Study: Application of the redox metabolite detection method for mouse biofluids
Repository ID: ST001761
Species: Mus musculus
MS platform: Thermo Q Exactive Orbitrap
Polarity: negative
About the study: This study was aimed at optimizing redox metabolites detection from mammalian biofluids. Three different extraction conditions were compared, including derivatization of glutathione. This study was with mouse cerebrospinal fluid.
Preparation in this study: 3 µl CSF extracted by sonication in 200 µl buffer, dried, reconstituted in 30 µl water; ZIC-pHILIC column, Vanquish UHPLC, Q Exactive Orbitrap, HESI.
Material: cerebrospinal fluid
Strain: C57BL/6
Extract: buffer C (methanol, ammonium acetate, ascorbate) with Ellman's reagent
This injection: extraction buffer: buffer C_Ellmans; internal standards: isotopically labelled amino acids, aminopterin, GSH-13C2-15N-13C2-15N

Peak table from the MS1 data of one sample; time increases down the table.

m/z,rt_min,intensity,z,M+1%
89.025,11.15,4.6e5,-,-
396.973,11.15,2.1e5,-,-
295.887,11.15,1.5e5,-,-
197.997,11.15,1.5e5,1,14
518.000,11.15,1.2e5,1,35
96.978,11.15,1.1e5,-,-
197.995,11.19,2.4e5,1,9
197.981,11.19,2.1e5,-,-
197.979,11.19,1.9e5,-,-
351.060,11.25,4.5e5,1,14
375.042,11.25,2.9e5,-,-
358.050,11.25,1.6e5,-,-
257.984,11.26,2.4e6,1,12
426.941,11.26,1.8e6,1,12
571.004,11.26,9.2e5,1,27
118.999,11.26,6.4e5,-,-
359.046,11.26,5.5e5,-,-
260.995,11.26,3.9e5,1,14
124.000,11.26,3.2e5,-,-
332.066,11.26,3.2e5,1,17
229.989,11.26,2.7e5,-,-
391.037,11.26,2.6e5,-,-
276.990,11.26,2.4e5,-,-
362.997,11.26,1.9e5,-,-
364.994,11.26,1.8e5,-,-
127.005,11.26,1.8e5,-,-
275.016,11.26,1.6e5,-,-
321.988,11.26,1.5e5,-,-
410.964,11.26,1.5e5,-,-
279.001,11.26,1.3e5,-,-
365.978,11.26,1.3e5,-,-
416.951,11.26,1.3e5,-,-
350.979,11.26,1.3e5,-,-
398.960,11.26,1.1e5,-,-
154.015,11.34,1.6e5,-,-
169.993,11.37,1.8e6,-,-
152.990,11.37,1.6e6,-,-
115.004,11.37,1.4e6,1,3
426.940,11.37,1.3e6,1,13
138.987,11.37,1.1e6,-,-
571.001,11.37,1.0e6,1,26
229.988,11.37,9.6e5,-,-
260.994,11.37,8.7e5,1,11
276.989,11.37,5.5e5,-,-
321.987,11.37,4.8e5,-,-
87.009,11.37,4.8e5,-,-
350.978,11.37,4.7e5,-,-
110.992,11.37,4.7e5,-,-
351.059,11.37,4.6e5,-,-
359.045,11.37,4.5e5,-,-
106.997,11.37,3.8e5,-,-
364.994,11.37,3.5e5,1,27
416.950,11.37,2.8e5,-,-
375.040,11.37,2.7e5,-,-
277.997,11.37,2.5e5,-,-
275.015,11.37,2.4e5,-,-
391.036,11.37,2.1e5,-,-
90.972,11.37,2.1e5,-,-
98.744,11.37,2.0e5,-,-
332.065,11.37,2.0e5,-,-
261.982,11.37,1.9e5,-,-
362.996,11.37,1.7e5,-,-
398.957,11.37,1.6e5,-,-
373.041,11.37,1.6e5,-,-
197.008,11.37,1.4e5,-,-
365.977,11.37,1.4e5,-,-
279.000,11.37,1.2e5,-,-
156.944,11.37,1.2e5,-,-
358.048,11.37,1.1e5,-,-
91.023,11.45,7.8e5,-,-
89.026,11.48,4.2e5,-,-
88.989,11.48,2.6e5,-,-
306.989,11.52,1.8e6,1,11
257.984,11.52,7.1e5,1,15
790.951,11.52,5.6e5,-,-
259.987,11.52,2.5e5,-,-
571.005,11.52,2.2e5,-,-
260.996,11.52,1.5e5,-,-
115.041,11.52,1.2e5,-,-
185.989,11.52,1.1e5,-,-
313.007,11.56,1.4e5,-,-
94.982,11.59,2.4e6,-,-
91.023,11.59,7.4e5,-,-
110.026,11.59,2.4e5,-,-
198.001,11.59,1.9e5,-,-
175.018,11.59,1.3e5,-,-
288.953,11.63,6.3e5,-,-
165.042,11.63,6.1e5,-,-
364.995,11.63,2.3e5,-,-
138.021,11.63,2.3e5,-,-
287.956,11.63,1.6e5,-,-
200.967,11.66,3.3e5,-,-
110.971,11.66,2.8e5,-,-
128.969,11.66,1.1e5,-,-
150.964,11.66,1.1e5,-,-
94.981,11.70,2.2e6,-,-
154.016,11.70,8.2e5,-,-
143.109,11.70,5.4e5,-,-
147.031,11.70,4.3e5,-,-
111.010,11.70,3.6e5,-,-
115.077,11.70,3.0e5,-,-
220.942,11.70,2.1e5,-,-
105.020,11.70,1.7e5,-,-
90.972,11.70,1.7e5,-,-
265.023,11.72,3.8e5,-,-
582.987,11.72,2.7e5,-,-
270.942,11.72,2.0e5,-,-
571.005,11.72,1.2e5,-,-
210.975,11.74,4.1e5,-,-
205.001,11.74,3.5e5,1,11
96.961,11.74,3.2e5,-,-
185.971,11.74,1.1e5,-,-
197.997,11.77,5.4e5,-,-
175.034,11.77,2.3e5,-,-
198.988,11.77,2.0e5,-,-
138.973,11.81,1.0e6,-,-
101.025,11.81,2.1e5,-,-
105.020,11.81,1.9e5,-,-
617.163,11.81,1.6e5,1,21
359.048,11.81,1.5e5,-,-
95.981,11.81,1.4e5,-,-
571.006,11.83,1.8e5,1,29
198.006,11.85,1.7e6,-,-
306.989,11.85,1.5e6,1,10
157.125,11.85,5.9e5,-,-
257.985,11.85,5.9e5,1,14
426.943,11.85,5.0e5,1,19
790.952,11.85,4.5e5,1,37
138.021,11.85,2.5e5,-,-
76.971,11.85,2.2e5,-,-
87.009,11.85,1.9e5,-,-
155.995,11.85,1.7e5,-,-
260.996,11.85,1.4e5,-,-
93.035,11.85,1.3e5,-,-
94.981,11.88,2.4e6,-,-
154.016,11.88,1.5e6,-,-
186.006,11.88,1.1e6,1,8
142.016,11.88,5.1e5,-,-
147.031,11.88,4.8e5,-,-
118.943,11.88,3.5e5,-,-
197.982,11.88,2.0e5,-,-
124.018,11.88,2.0e5,-,-
80.966,11.88,1.7e5,-,-
216.912,11.88,1.7e5,-,-
88.005,11.88,1.3e5,-,-
127.005,11.88,1.2e5,-,-
129.020,11.92,8.1e5,-,-
143.109,11.92,5.5e5,-,-
173.011,11.92,5.2e5,1,8
89.025,11.92,4.2e5,-,-
96.970,11.92,2.3e5,-,-
158.936,11.92,1.2e5,-,-
503.986,11.94,2.9e5,-,-
111.009,11.96,4.2e5,-,-
138.971,11.96,1.4e5,-,-
367.056,11.96,1.3e5,1,11
198.004,11.99,1.4e6,-,-
106.997,11.99,6.6e5,-,-
155.993,11.99,2.1e5,-,-
99.009,11.99,1.8e5,-,-
91.022,12.03,8.3e5,-,-
110.025,12.03,2.6e5,-,-
306.986,12.07,2.0e6,1,14
191.021,12.07,1.3e6,1,7
257.982,12.07,1.1e6,1,13
135.972,12.07,7.5e5,-,-
169.993,12.07,5.0e5,-,-
90.972,12.07,2.3e5,-,-
260.993,12.07,2.1e5,-,-
138.986,12.07,1.9e5,-,-
570.999,12.07,1.6e5,-,-
364.992,12.07,1.5e5,1,30
321.986,12.07,1.2e5,-,-
276.988,12.07,1.1e5,-,-
426.938,12.09,3.1e5,-,-
213.982,12.10,2.3e6,1,7
108.004,12.10,5.1e5,-,-
115.077,12.10,3.1e5,-,-
110.991,12.10,2.3e5,-,-
123.999,12.14,8.5e5,1,6
151.994,12.14,4.5e5,-,-
154.001,12.14,4.3e5,-,-
199.991,12.14,4.1e5,-,-
122.991,12.14,3.8e5,1,11
117.020,12.14,2.2e5,-,-
153.989,12.14,1.9e5,-,-
394.945,12.14,1.6e5,-,-
156.944,12.14,1.4e5,-,-
259.962,12.16,1.3e5,-,-
306.986,12.19,1.5e6,1,14
257.982,12.19,5.2e5,1,14
426.939,12.19,4.1e5,1,18
259.985,12.19,1.7e5,-,-
571.000,12.19,1.7e5,-,-
260.993,12.19,1.7e5,-,-
458.905,12.21,4.6e5,1,18
155.993,12.21,3.8e5,-,-
219.969,12.21,2.8e5,-,-
382.968,12.21,2.2e5,1,12
107.992,12.21,1.2e5,-,-
